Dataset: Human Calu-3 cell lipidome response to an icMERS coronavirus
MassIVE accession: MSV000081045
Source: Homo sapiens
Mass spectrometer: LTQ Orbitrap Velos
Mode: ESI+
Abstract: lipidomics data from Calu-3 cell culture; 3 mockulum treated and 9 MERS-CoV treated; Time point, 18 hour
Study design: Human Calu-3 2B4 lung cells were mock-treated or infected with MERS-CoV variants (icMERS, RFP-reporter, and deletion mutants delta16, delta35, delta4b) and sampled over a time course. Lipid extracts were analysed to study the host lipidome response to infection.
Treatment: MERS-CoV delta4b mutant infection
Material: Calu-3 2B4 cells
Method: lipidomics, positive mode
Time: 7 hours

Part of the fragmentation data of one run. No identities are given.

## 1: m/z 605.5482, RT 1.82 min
large, over 20%:
592.931; 590.402; 587.913; 587.183; 583.227; 562.130; 561.140; 521.100; 267.269; 265.204

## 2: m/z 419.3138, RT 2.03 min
large, over 20%:
401.050; 374.930; 361.197; 358.958; 335.056; 293.234; 275.235; 127.027; 85.078
small, up to 20%:
297.250

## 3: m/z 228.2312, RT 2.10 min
large, over 20%:
210.228; 180.968; 175.211; 102.079
small, up to 20%:
212.182; 186.189; 168.001; 167.214; 154.101; 128.085

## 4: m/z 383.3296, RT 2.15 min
large, over 20%:
374.788; 366.015; 365.116; 338.993; 327.206; 324.987; 323.911; 273.132; 265.894; 247.255

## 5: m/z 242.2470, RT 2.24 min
large, over 20%:
225.218; 224.195; 215.028; 189.179; 182.132; 127.096
small, up to 20%:
214.107; 199.929; 169.050; 103.968

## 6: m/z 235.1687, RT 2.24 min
large, over 20%:
217.206
small, up to 20%:
218.222; 194.075; 193.080; 176.963; 163.085; 151.171; 146.940; 128.965; 120.867

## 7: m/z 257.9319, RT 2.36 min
large, over 20%:
241.214; 240.181; 226.105; 221.929; 216.925; 198.037
small, up to 20%:
201.015; 185.144; 167.034; 153.142

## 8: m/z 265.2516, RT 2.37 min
large, over 20%:
247.184; 206.056
small, up to 20%:
191.171; 177.130; 165.147; 163.109; 151.135; 148.928; 135.055; 123.052

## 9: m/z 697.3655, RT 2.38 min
large, over 20%:
680.667; 679.951; 675.692; 653.908; 637.960; 637.065; 612.809; 611.825; 512.682; 340.105

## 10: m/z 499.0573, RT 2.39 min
large, over 20%:
480.692; 454.988; 438.968; 366.036
small, up to 20%:
481.983; 440.824; 385.054; 379.092; 165.008; 111.110

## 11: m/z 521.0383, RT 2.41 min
large, over 20%:
504.383; 503.682; 502.918; 476.965; 461.849; 460.866; 459.924; 439.002; 423.034; 165.167

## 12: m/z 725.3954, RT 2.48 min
large, over 20%:
707.906; 706.829; 693.574; 687.823; 684.840; 682.005; 676.944; 664.955; 662.621; 340.275

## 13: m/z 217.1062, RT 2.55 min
large, over 20%:
199.037; 175.985; 173.030; 154.987
small, up to 20%:
189.179; 159.054; 157.874; 157.092; 111.030; 87.076

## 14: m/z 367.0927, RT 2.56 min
large, over 20%:
349.357; 309.194
small, up to 20%:
340.128; 325.018; 321.284; 305.112; 279.206; 275.252; 227.101; 153.104

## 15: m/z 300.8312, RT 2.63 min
large, over 20%:
283.106; 282.180; 273.059; 266.227; 259.010; 256.847; 248.191; 240.294
small, up to 20%:
255.108; 150.088

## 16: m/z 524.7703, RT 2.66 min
large, over 20%:
519.280; 515.927; 508.193; 507.264; 506.550; 489.376; 450.294; 426.973; 404.841; 366.047

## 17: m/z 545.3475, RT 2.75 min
large, over 20%:
536.863; 527.438
small, up to 20%:
528.486; 501.238; 487.373; 425.091; 373.096; 368.278; 275.280; 192.010

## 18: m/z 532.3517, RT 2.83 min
large, over 20%:
487.296; 431.233; 375.171
small, up to 20%:
532.354; 319.109

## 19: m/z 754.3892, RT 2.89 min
large, over 20%:
737.497; 736.664; 268.057
small, up to 20%:
719.530; 718.833; 613.641; 569.479; 394.395; 393.372; 392.319

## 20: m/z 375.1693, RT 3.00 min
large, over 20%:
375.171; 319.108; 263.046

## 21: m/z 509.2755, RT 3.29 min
large, over 20%:
453.220; 426.970; 344.963
small, up to 20%:
491.407; 454.296; 451.224; 449.317; 441.051; 397.163; 263.112

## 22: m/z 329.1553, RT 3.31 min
large, over 20%:
255.119; 197.067; 195.073; 136.968
small, up to 20%:
269.165; 252.941; 247.070; 183.023; 181.030; 123.036

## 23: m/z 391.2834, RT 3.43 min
large, over 20%:
279.089; 148.892; 113.027
small, up to 20%:
374.191; 373.182; 372.094; 371.189; 261.212; 166.910; 71.092

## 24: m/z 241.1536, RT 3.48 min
large, over 20%:
223.118; 205.239; 196.215; 195.157
small, up to 20%:
224.206; 181.125; 179.166; 134.929; 133.006; 109.143

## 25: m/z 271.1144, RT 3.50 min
large, over 20%:
254.187; 253.307; 236.205; 229.106; 225.261; 197.210; 137.001
small, up to 20%:
226.901; 135.142; 113.031

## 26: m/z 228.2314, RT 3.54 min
large, over 20%:
211.187; 210.096; 175.208; 171.091; 88.028
small, up to 20%:
170.101; 169.022; 124.084; 109.942; 100.994

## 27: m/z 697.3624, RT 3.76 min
large, over 20%:
680.424; 323.322
small, up to 20%:
688.348; 682.426; 679.115; 653.409; 636.521; 614.138; 566.100; 340.138

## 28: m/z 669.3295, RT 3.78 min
large, over 20%:
652.383; 651.245; 626.291; 625.426; 597.509
small, up to 20%:
647.441; 622.122; 593.648; 494.292; 475.211

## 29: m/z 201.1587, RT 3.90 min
large, over 20%:
183.047; 171.069; 168.047; 156.046; 138.033; 74.008
small, up to 20%:
184.073; 173.078; 123.020; 102.019

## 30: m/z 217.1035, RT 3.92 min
large, over 20%:
199.054; 187.069; 173.084; 155.101; 98.070
small, up to 20%:
199.985; 176.047; 158.000; 129.026; 83.109

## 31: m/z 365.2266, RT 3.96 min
large, over 20%:
343.970; 192.017; 174.147

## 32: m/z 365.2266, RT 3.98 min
large, over 20%:
348.157; 347.174; 221.174
small, up to 20%:
323.280; 305.112; 302.306; 283.031; 277.138; 185.116; 103.025

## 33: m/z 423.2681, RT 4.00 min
large, over 20%:
414.850; 406.313; 405.419
small, up to 20%:
379.310; 369.345; 365.334; 363.276; 347.272; 341.781; 338.108

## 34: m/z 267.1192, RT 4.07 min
large, over 20%:
249.178; 209.129; 179.134; 161.040; 136.059; 133.087
small, up to 20%:
207.100; 193.030; 123.022; 117.041

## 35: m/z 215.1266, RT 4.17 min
large, over 20%:
198.047; 197.069; 181.114; 155.031; 138.137; 123.041; 97.022; 74.047
small, up to 20%:
156.101; 99.021

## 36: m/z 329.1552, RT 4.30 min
large, over 20%:
255.087; 197.034; 182.987; 136.928
small, up to 20%:
311.192; 269.133; 252.926; 195.035; 181.011; 122.932

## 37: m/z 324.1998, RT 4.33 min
large, over 20%:
306.206; 292.804; 289.179; 264.269; 242.111; 200.985; 160.877; 142.169; 128.953; 110.901

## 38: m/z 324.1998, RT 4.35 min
large, over 20%:
307.269; 306.243; 251.149
small, up to 20%:
305.376; 289.163; 278.155; 253.195; 237.146; 193.106; 181.141

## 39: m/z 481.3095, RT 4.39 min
large, over 20%:
464.496; 463.491; 438.130; 423.311; 405.379; 387.176; 369.274; 157.075; 123.033
small, up to 20%:
422.342

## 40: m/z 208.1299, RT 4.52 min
large, over 20%:
191.108; 190.155; 180.168; 172.154
small, up to 20%:
176.093; 173.142; 162.152; 150.088; 149.114; 146.116

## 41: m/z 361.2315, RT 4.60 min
large, over 20%:
345.172; 344.239; 343.327; 318.019; 317.171; 302.879; 301.095; 280.877; 243.076; 174.189

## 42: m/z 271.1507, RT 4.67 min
large, over 20%:
271.150
small, up to 20%:
217.140; 199.132; 197.114; 186.912; 183.062; 181.081; 170.045; 139.073; 128.953

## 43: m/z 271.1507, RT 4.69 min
large, over 20%:
254.185; 253.230; 199.112; 197.072; 138.967
small, up to 20%:
239.081; 211.148; 182.987; 181.107; 138.059

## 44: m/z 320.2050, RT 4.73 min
large, over 20%:
264.048; 128.953; 113.059
small, up to 20%:
291.266; 269.249; 267.924; 257.167; 234.917; 99.078

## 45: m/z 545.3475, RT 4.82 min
large, over 20%:
528.226; 527.205; 502.013; 485.529; 463.924; 460.026; 429.151; 427.161
small, up to 20%:
516.560; 461.057

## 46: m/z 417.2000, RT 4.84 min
large, over 20%:
400.369; 399.181; 372.924; 359.111; 357.173; 343.227; 332.207; 329.208
small, up to 20%:
371.411; 331.173

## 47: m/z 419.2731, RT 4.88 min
large, over 20%:
402.242; 401.250; 361.270; 334.266; 275.157; 269.112; 127.060
small, up to 20%:
363.153; 335.048; 328.051

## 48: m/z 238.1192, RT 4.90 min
large, over 20%:
221.144; 180.016; 156.110
small, up to 20%:
221.785; 220.136; 203.115; 196.210; 98.084

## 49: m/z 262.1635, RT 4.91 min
large, over 20%:
245.887; 214.766; 183.080; 158.194; 148.049; 128.955; 104.991

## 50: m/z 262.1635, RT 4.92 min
large, over 20%:
245.156; 244.219; 234.163; 227.137; 218.984
small, up to 20%:
218.130; 203.196; 185.153; 162.077; 147.033

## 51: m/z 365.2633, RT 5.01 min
large, over 20%:
320.196
small, up to 20%:
337.212; 307.150; 263.913; 251.764; 230.137; 222.136; 219.911; 170.977; 128.952

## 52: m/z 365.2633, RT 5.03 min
large, over 20%:
347.299; 320.240
small, up to 20%:
348.176; 307.088; 305.182; 281.123; 265.246; 249.226; 207.065; 175.217

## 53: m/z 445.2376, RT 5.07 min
large, over 20%:
429.179; 427.225; 385.263; 371.274; 313.217; 253.126; 195.050
small, up to 20%:
436.902; 311.248; 181.055

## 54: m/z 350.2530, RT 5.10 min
large, over 20%:
333.236; 332.375; 292.278; 250.188; 224.129
small, up to 20%:
314.260; 309.107; 306.253; 208.223; 165.100

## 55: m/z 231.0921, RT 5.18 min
large, over 20%:
214.150; 213.194; 203.234; 189.167; 185.159; 175.113; 171.157
small, up to 20%:
173.121; 170.167; 169.110

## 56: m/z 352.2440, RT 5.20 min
large, over 20%:
335.263; 334.307; 294.157; 292.126; 194.130
small, up to 20%:
320.205; 295.197; 253.086; 221.184; 178.223

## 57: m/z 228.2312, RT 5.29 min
large, over 20%:
211.135; 210.144; 193.125; 175.093
small, up to 20%:
212.084; 200.169; 182.168; 128.013; 109.142; 97.082

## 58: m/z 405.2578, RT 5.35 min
large, over 20%:
388.217; 387.338; 360.123; 304.252
small, up to 20%:
361.068; 359.009; 342.349; 321.220; 298.881; 265.071

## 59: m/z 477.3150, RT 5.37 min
large, over 20%:
461.435; 460.312; 459.208; 419.226; 417.017; 401.121; 392.453; 383.243; 378.307; 137.079

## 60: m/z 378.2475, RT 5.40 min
large, over 20%:
361.136; 360.180; 292.164
small, up to 20%:
346.200; 320.179; 318.891; 294.134; 293.079; 276.921; 113.049

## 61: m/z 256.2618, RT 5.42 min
large, over 20%:
239.106; 238.125
small, up to 20%:
241.228; 240.254; 221.160; 214.127; 210.233; 196.114; 180.153; 139.145

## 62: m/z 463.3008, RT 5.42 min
large, over 20%:
424.051; 353.833; 238.300; 221.934; 172.070; 171.150; 169.956; 143.151; 128.954

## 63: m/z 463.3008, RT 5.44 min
large, over 20%:
446.226; 445.324; 405.326
small, up to 20%:
448.707; 447.231; 428.439; 403.079; 387.327; 379.038; 171.133

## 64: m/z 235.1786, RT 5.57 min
large, over 20%:
217.081; 193.024; 189.117
small, up to 20%:
218.086; 207.168; 199.120; 179.167; 177.123; 175.096; 159.057

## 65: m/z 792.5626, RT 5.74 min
large, over 20%:
607.637
small, up to 20%:
775.473; 606.687; 605.643; 593.743

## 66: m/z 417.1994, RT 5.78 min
large, over 20%:
400.313; 399.220; 389.260; 381.215; 359.041; 122.976
small, up to 20%:
332.216; 329.140; 296.292; 195.137

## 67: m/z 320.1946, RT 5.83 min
large, over 20%:
303.223; 302.242; 237.150
small, up to 20%:
304.200; 301.279; 285.237; 278.820; 264.101; 263.143; 236.166

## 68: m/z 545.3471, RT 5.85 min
large, over 20%:
527.566; 513.430; 501.344; 487.450; 483.124; 471.328; 461.065; 460.293; 425.405; 297.156

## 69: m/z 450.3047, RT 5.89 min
large, over 20%:
433.313; 432.378; 392.349
small, up to 20%:
441.323; 406.213; 394.131; 393.424; 387.356; 374.176; 365.439

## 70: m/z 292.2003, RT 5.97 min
large, over 20%:
275.182; 274.205; 257.179; 170.108
small, up to 20%:
239.093; 215.134; 209.078; 184.024; 180.074; 156.052

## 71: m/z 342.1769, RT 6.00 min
large, over 20%:
325.189; 324.116; 282.214; 268.172; 230.173
small, up to 20%:
310.143; 306.231; 281.280; 210.011; 196.172

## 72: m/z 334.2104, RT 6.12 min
large, over 20%:
316.212
small, up to 20%:
317.293; 292.168; 276.201; 260.280; 251.195; 250.164; 224.141; 222.234; 219.122

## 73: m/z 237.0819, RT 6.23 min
large, over 20%:
219.078; 195.002
small, up to 20%:
191.094; 179.032; 177.078; 167.115; 153.039; 115.013; 108.976

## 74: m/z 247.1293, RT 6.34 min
large, over 20%:
229.109; 219.095; 201.166; 149.001
small, up to 20%:
205.171; 203.161; 191.123; 189.093; 177.048; 173.144

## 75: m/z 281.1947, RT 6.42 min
large, over 20%:
264.217; 263.176
small, up to 20%:
246.210; 245.305; 239.168; 235.169; 223.216; 221.153; 179.192; 123.027

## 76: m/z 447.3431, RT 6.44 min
large, over 20%:
431.237; 429.381; 389.246; 348.322; 307.218; 289.116; 141.164; 99.032
small, up to 20%:
430.338; 85.096

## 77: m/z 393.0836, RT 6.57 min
large, over 20%:
337.037; 293.203
small, up to 20%:
375.319; 348.262; 292.200

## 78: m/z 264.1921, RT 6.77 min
large, over 20%:
264.193
small, up to 20%:
247.170; 246.184; 245.153; 232.131; 222.976; 201.127; 190.095; 150.063; 149.059

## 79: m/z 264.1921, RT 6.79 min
large, over 20%:
247.098; 246.166; 149.079
small, up to 20%:
245.069; 232.119; 229.173; 218.159; 202.137; 189.059; 150.045

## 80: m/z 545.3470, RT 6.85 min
large, over 20%:
536.763; 528.145; 527.258; 509.409; 501.106; 487.192; 471.390; 429.345; 425.267; 264.213

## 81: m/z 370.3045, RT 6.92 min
large, over 20%:
334.235; 195.035; 116.967
small, up to 20%:
332.216; 309.007; 128.952; 111.899

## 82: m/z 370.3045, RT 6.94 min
large, over 20%:
353.236; 352.251; 334.260; 329.043; 310.207
small, up to 20%:
335.267; 326.238; 311.202; 286.170; 195.057

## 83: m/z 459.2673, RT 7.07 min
large, over 20%:
442.188; 441.216; 403.212
small, up to 20%:
449.977; 414.730; 400.691; 399.175; 383.287; 374.224; 360.297

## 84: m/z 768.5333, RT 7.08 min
large, over 20%:
670.468; 485.199; 465.236; 463.219; 460.812; 236.103; 207.999; 162.112; 116.862; 91.958

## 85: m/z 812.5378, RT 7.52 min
large, over 20%:
627.640
small, up to 20%:
725.633; 714.733; 628.623; 605.671; 207.968

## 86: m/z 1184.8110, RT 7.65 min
large, over 20%:
1167.222; 1142.283; 1099.878; 1098.650; 1097.603; 1076.154; 1074.651
small, up to 20%:
901.821; 813.347; 532.184

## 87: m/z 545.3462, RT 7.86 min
large, over 20%:
528.326; 527.374; 487.366; 485.298; 376.352; 170.071
small, up to 20%:
501.520; 500.663; 469.191; 451.469

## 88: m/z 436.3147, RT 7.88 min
large, over 20%:
419.363; 418.270; 378.454; 377.273; 376.207
small, up to 20%:
400.406; 391.323; 350.947; 324.204; 195.121

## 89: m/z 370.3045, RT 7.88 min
large, over 20%:
334.234; 195.035
small, up to 20%:
316.982; 238.898; 146.820; 134.834; 128.953; 108.924

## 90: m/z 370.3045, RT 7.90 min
large, over 20%:
352.296; 334.230; 329.076; 312.257
small, up to 20%:
353.310; 335.307; 333.341; 327.154; 310.240; 208.215

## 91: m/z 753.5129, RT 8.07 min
large, over 20%:
378.264; 377.261; 376.259
small, up to 20%:
652.332; 533.178; 421.742; 304.767; 251.187; 249.956; 105.874

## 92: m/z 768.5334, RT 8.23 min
large, over 20%:
751.516; 750.007; 709.555; 670.583; 485.331; 465.346; 393.342; 376.261
small, up to 20%:
664.039; 502.005

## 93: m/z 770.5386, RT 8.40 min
large, over 20%:
753.460; 735.248; 711.468; 710.234; 686.197; 685.438; 673.663; 585.524; 563.710; 506.252

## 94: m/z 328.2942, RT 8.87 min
large, over 20%:
325.262; 226.885; 195.036; 180.108; 179.104; 164.920; 162.024; 140.098; 128.953; 98.983

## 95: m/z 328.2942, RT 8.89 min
large, over 20%:
311.255; 310.273; 253.049
small, up to 20%:
293.252; 292.026; 283.239; 268.134; 255.190; 251.052; 240.175

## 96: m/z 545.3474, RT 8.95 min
large, over 20%:
528.377; 527.286; 509.281; 487.119; 485.309; 482.402; 469.320; 460.134; 431.277; 413.277

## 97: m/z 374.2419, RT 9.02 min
large, over 20%:
374.242
small, up to 20%:
371.967; 319.108; 302.935; 171.846; 136.970; 130.169; 128.953; 112.933; 91.018

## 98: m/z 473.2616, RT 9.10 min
large, over 20%:
464.077; 456.306; 455.346; 437.284; 417.360; 415.135; 413.136; 388.319; 387.252
small, up to 20%:
333.276

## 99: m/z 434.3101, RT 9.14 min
large, over 20%:
425.355; 417.268; 416.222; 376.303; 350.286; 322.973; 320.981
small, up to 20%:
399.210; 390.194; 322.001

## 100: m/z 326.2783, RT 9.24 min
large, over 20%:
309.251; 251.108
small, up to 20%:
308.248; 290.328; 280.102; 267.263; 239.146; 191.213; 183.182; 175.027

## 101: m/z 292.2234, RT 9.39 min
large, over 20%:
275.206; 274.224
small, up to 20%:
257.213; 239.260; 194.135; 170.086; 166.095; 159.123; 156.051; 149.103

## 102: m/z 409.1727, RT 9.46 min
large, over 20%:
392.196; 391.203; 349.258; 336.193; 327.003
small, up to 20%:
374.347; 363.373; 352.804; 321.373; 251.221

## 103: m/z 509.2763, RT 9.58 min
large, over 20%:
509.282
small, up to 20%:
491.419; 454.242; 453.277; 449.289; 435.292; 433.367; 425.145; 424.413; 410.232

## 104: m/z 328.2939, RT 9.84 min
large, over 20%:
250.094; 249.090; 226.885; 150.063; 149.059; 105.033; 98.983
small, up to 20%:
256.198; 172.047; 91.054

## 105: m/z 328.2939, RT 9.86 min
large, over 20%:
311.264; 310.204; 292.202; 256.114; 253.054; 251.984; 251.048; 150.048; 149.118
small, up to 20%:
268.213

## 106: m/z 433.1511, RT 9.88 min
large, over 20%:
377.154; 321.006; 279.113
small, up to 20%:
416.327; 415.356; 388.289; 335.273; 323.020; 244.974; 215.128

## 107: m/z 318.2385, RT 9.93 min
large, over 20%:
301.275; 300.253; 263.097
small, up to 20%:
290.297; 283.170; 260.050; 217.208; 190.928; 156.987; 136.092

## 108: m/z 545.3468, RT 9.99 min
large, over 20%:
511.270; 446.154; 381.284; 364.075; 333.096; 323.103; 269.327; 128.952; 105.974
small, up to 20%:
179.117

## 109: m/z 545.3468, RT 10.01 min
large, over 20%:
528.447; 527.649; 511.416; 501.797; 487.464; 486.451; 485.357; 459.676; 446.281; 305.121

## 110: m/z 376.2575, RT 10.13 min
large, over 20%:
376.256; 320.120
small, up to 20%:
359.195; 358.254; 321.118; 319.153; 302.228; 294.205; 293.172; 264.081

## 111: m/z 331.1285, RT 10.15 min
large, over 20%:
313.153; 275.051; 231.046; 174.976
small, up to 20%:
271.204; 254.911; 252.962; 227.108; 209.197; 83.043

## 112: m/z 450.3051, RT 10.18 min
large, over 20%:
433.346; 432.329; 394.165; 392.284; 311.153
small, up to 20%:
393.194; 390.132; 366.145; 365.061; 283.115

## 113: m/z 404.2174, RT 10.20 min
large, over 20%:
387.379; 386.314; 369.439
small, up to 20%:
368.393; 363.157; 345.192; 341.356; 323.119; 319.383; 284.271

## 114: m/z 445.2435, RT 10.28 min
large, over 20%:
429.107; 427.322
small, up to 20%:
436.905; 428.217; 388.288; 387.062; 385.280; 357.413; 341.094; 313.308

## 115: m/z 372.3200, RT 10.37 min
large, over 20%:
356.164; 355.285; 354.260; 337.293; 336.315; 330.050; 316.174; 314.154; 300.255; 283.314

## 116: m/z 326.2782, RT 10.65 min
large, over 20%:
309.236; 308.273; 251.082; 205.087
small, up to 20%:
299.151; 294.280; 290.268; 266.163; 175.001; 105.102

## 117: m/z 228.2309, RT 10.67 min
large, over 20%:
211.138; 210.102; 193.209; 170.141; 168.050; 128.043
small, up to 20%:
200.125; 183.156; 152.006; 124.925

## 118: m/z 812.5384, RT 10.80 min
large, over 20%:
627.577; 207.909
small, up to 20%:
726.784; 725.647; 715.681; 714.636; 628.693; 605.639
